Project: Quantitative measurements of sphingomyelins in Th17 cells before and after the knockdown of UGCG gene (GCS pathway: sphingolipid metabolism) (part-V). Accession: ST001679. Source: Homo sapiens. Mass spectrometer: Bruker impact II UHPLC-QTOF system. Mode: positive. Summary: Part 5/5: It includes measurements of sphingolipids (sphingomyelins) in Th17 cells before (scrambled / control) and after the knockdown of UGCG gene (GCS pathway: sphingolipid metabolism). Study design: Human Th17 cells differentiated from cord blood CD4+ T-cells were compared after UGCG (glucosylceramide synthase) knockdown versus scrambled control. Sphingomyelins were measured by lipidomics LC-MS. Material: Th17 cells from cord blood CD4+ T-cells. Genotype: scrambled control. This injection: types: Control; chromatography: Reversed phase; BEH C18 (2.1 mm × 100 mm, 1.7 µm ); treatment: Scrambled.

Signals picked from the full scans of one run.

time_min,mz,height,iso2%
0.04,962.880,1.6e4,-
0.05,240.966,7.0e5,1
0.05,376.940,5.0e5,2
0.05,730.892,4.2e5,4
0.05,594.918,3.4e5,4
0.05,662.905,3.4e5,4
0.05,798.879,3.3e5,5
0.05,866.865,3.2e5,5
0.05,934.851,1.8e5,5
0.05,825.865,1.4e5,-
0.05,859.858,1.4e5,-
0.05,791.872,1.4e5,-
0.05,757.878,1.3e5,-
0.05,812.894,1.3e5,-
0.05,893.851,1.3e5,-
0.05,1002.836,1.2e5,4
0.05,880.881,1.2e5,5
0.05,723.885,1.1e5,-
0.05,927.845,1.1e5,-
0.05,961.837,1.0e5,-
0.05,689.891,8.7e4,-
0.05,995.830,8.5e4,-
0.05,764.886,8.3e4,-
0.05,832.873,8.2e4,-
0.05,1029.821,7.9e4,-
0.05,1070.821,7.6e4,-
0.05,308.953,7.1e4,-
0.05,900.859,6.7e4,24
0.05,1063.815,6.3e4,-
0.05,948.866,6.0e4,-
0.05,968.845,5.7e4,38
0.05,1097.806,5.1e4,-
0.05,1036.830,4.7e4,44
0.05,655.897,4.6e4,-
0.05,826.367,4.5e4,-
0.05,860.360,4.4e4,-
0.05,894.353,4.2e4,-
0.05,1138.809,4.1e4,-
0.05,792.373,4.0e4,-
0.05,928.346,3.9e4,-
0.05,1192.780,3.8e4,-
0.05,907.865,3.8e4,-
0.05,1016.851,3.7e4,-
0.05,758.380,3.7e4,-
0.05,1131.802,3.6e4,-
0.05,962.339,3.5e4,-
0.05,941.860,3.2e4,-
0.05,724.386,3.1e4,-
0.05,996.332,2.9e4,-
0.05,1104.814,2.9e4,-
0.05,1030.324,2.8e4,-
0.05,1057.308,2.8e4,-
0.05,1165.794,2.7e4,-
0.05,833.374,2.6e4,-
0.05,765.388,2.5e4,-
0.05,799.381,2.4e4,-
0.05,1064.316,2.4e4,-
0.05,1009.845,2.4e4,-
0.05,867.368,2.4e4,-
0.05,1091.301,2.4e4,-
0.05,690.393,2.3e4,-
0.05,731.394,2.2e4,-
0.05,901.361,2.1e4,-
0.05,1084.834,2.1e4,-
0.05,969.347,2.1e4,-
0.05,1206.795,2.0e4,-
0.05,935.354,2.0e4,-
0.05,1098.308,1.9e4,-
0.05,1111.818,1.9e4,-
0.05,1003.339,1.8e4,-
0.05,1077.829,1.8e4,-
0.05,1172.803,1.8e4,-
0.05,1061.480,1.8e4,-
0.05,649.391,1.8e4,-
0.05,1199.788,1.7e4,-
0.05,1037.332,1.6e4,-
0.05,621.904,1.6e4,-
0.05,301.139,1.5e4,-
0.05,874.376,1.5e4,-
0.05,1132.303,1.5e4,-
0.05,1043.490,1.4e4,-
0.05,271.186,1.3e4,-
0.05,1066.152,1.3e4,-
0.05,1105.316,1.2e4,-
0.05,1088.813,1.2e4,-
0.05,908.369,1.2e4,-
0.05,942.362,1.2e4,-
0.05,656.399,1.2e4,-
0.05,1145.817,1.2e4,-
0.05,907.520,1.1e4,-
0.05,880.186,1.1e4,-
0.06,226.950,1.6e6,1
0.06,430.912,1.1e6,2
0.06,716.876,9.1e5,4
0.06,444.928,8.5e5,3
0.06,702.861,8.3e5,4
0.06,362.925,8.2e5,2
0.06,566.886,7.9e5,4
0.06,784.863,7.4e5,4
0.06,634.873,6.9e5,4
0.06,498.899,6.9e5,3
0.06,648.889,6.8e5,4
0.06,580.902,6.7e5,4
0.06,852.850,6.6e5,4
0.06,770.848,6.3e5,4
0.06,512.915,5.7e5,3
0.06,838.834,5.1e5,5
0.06,920.836,3.6e5,4
0.06,906.821,2.6e5,5
0.06,988.822,2.4e5,5
0.06,818.857,2.1e5,-
0.06,743.863,2.0e5,-
0.06,750.870,2.0e5,-
0.06,777.856,2.0e5,-
0.06,811.850,1.9e5,-
0.06,709.869,1.8e5,-
0.06,845.843,1.8e5,-
0.06,886.844,1.7e5,6
0.06,879.836,1.5e5,-
0.06,1056.806,1.5e5,-
0.06,675.875,1.4e5,-
0.06,974.806,1.4e5,6
0.06,682.883,1.4e5,-
0.06,913.829,1.3e5,-
0.06,954.830,1.3e5,10
0.06,294.937,1.2e5,-
0.06,736.855,1.1e5,-
0.06,947.822,1.0e5,-
0.06,804.842,9.8e4,-
0.06,1022.815,9.2e4,-
0.06,981.815,8.6e4,-
0.06,668.868,7.8e4,-
0.06,1124.793,7.8e4,-
0.06,872.828,7.5e4,-
0.06,1015.807,7.3e4,-
0.06,1042.791,7.2e4,-
0.06,641.882,7.0e4,-
0.06,819.359,6.2e4,-
0.06,785.366,5.9e4,-
0.06,853.353,5.8e4,-
0.06,1090.799,5.7e4,-
0.06,1049.800,5.6e4,-
0.06,778.358,5.6e4,-
0.06,887.346,5.5e4,-
0.06,751.372,5.4e4,-
0.06,812.351,5.3e4,-
0.06,744.364,5.3e4,-
0.06,846.345,5.3e4,-
0.06,940.814,5.1e4,-
0.06,880.338,4.8e4,-
0.06,921.338,4.7e4,-
0.06,717.378,4.6e4,-
0.06,710.371,4.4e4,-
0.06,1083.792,4.4e4,-
0.06,955.332,4.1e4,-
0.06,914.331,3.9e4,-
0.06,989.324,3.8e4,-
0.06,1110.775,3.6e4,-
0.06,948.324,3.4e4,-
0.06,683.385,3.4e4,-
0.06,1023.317,3.4e4,-
0.06,1008.800,3.3e4,-
0.06,676.377,3.2e4,-
0.06,1117.787,3.1e4,-
0.06,982.317,3.0e4,-
0.06,1158.787,2.9e4,-
0.06,771.350,2.8e4,-
0.06,737.357,2.7e4,-
0.06,805.344,2.6e4,-
0.06,839.337,2.6e4,-
0.06,1016.309,2.5e4,-
0.06,703.363,2.4e4,-
0.06,1151.780,2.3e4,-
0.06,966.162,2.2e4,-
0.06,943.500,2.2e4,-
0.06,1011.486,2.2e4,-
0.06,614.896,2.2e4,-
0.06,1050.301,2.1e4,-
0.06,1016.157,2.1e4,-
0.06,1034.147,2.1e4,-
0.06,873.330,2.0e4,-
0.06,1076.784,2.0e4,-
0.06,993.495,1.9e4,-
0.06,948.171,1.9e4,-
0.06,907.323,1.9e4,-
0.06,961.490,1.9e4,-
0.06,984.152,1.8e4,-
0.06,607.888,1.8e4,-
0.06,1006.814,1.8e4,-
0.06,938.828,1.8e4,-
0.06,925.510,1.8e4,-
0.06,669.370,1.7e4,-
0.06,1125.296,1.7e4,-
0.06,1084.294,1.6e4,-
0.06,1020.828,1.6e4,-
0.06,941.316,1.6e4,-
0.06,916.166,1.6e4,-
0.06,642.383,1.6e4,-
0.06,898.176,1.6e4,-
0.06,1029.475,1.6e4,-
